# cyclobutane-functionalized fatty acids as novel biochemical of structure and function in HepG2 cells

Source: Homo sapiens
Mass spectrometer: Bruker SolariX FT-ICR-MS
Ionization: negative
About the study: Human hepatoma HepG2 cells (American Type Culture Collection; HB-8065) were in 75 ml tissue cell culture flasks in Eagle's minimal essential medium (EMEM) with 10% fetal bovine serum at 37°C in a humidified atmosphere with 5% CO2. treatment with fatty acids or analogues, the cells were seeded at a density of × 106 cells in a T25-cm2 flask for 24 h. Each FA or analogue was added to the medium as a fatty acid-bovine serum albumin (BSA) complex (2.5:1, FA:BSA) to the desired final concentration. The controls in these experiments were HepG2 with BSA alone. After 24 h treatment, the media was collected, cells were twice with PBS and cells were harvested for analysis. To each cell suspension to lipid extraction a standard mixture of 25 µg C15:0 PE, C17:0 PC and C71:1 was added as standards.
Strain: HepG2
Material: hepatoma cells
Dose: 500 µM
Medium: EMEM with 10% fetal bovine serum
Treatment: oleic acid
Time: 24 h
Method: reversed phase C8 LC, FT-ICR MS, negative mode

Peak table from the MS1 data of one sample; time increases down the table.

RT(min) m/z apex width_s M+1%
0.64 649.553 6.8e4 6 -
3.22 827.083 9.1e4 8 -
3.39 827.083 1.2e5 12 -
4.10 671.068 8.4e4 10 -
4.54 827.085 8.2e4 24 -
5.10 671.071 9.6e4 10 -
5.10 827.082 8.2e4 6 -
5.24 827.083 9.0e4 5 -
6.95 827.084 1.0e5 25 -
7.07 671.070 9.8e4 5 -
7.24 649.844 5.8e4 4 -
7.42 827.087 8.6e4 12 -
7.67 827.086 7.7e4 8 -
8.31 981.101 8.9e4 6 -
8.43 671.069 9.7e4 13 -
9.36 649.982 6.5e4 8 -
9.61 671.071 7.1e4 11 -
9.88 671.069 8.2e4 8 -
10.58 827.083 8.1e4 16 -
10.91 827.084 9.9e4 17 -
11.06 650.572 8.6e4 9 -
11.26 650.558 8.0e4 5 -
11.41 830.570 9.5e4 15 -
11.83 671.069 9.1e4 19 -
12.09 827.086 1.0e5 13 -
12.30 671.069 9.2e4 7 -
12.51 827.085 8.2e4 14 -
12.78 827.084 1.0e5 15 -
12.89 671.069 1.0e5 17 -
13.26 671.070 9.9e4 7 -
13.65 671.069 8.4e4 21 -
13.84 388.151 7.0e4 6 -
14.13 671.069 8.2e4 7 -
14.14 827.084 8.7e4 22 -
14.20 807.577 1.3e5 18 -
14.26 981.101 8.1e4 8 -
14.63 827.084 7.9e4 9 -
14.71 832.589 1.0e5 15 -
14.92 832.575 9.3e4 9 -
15.32 833.592 9.4e4 15 -
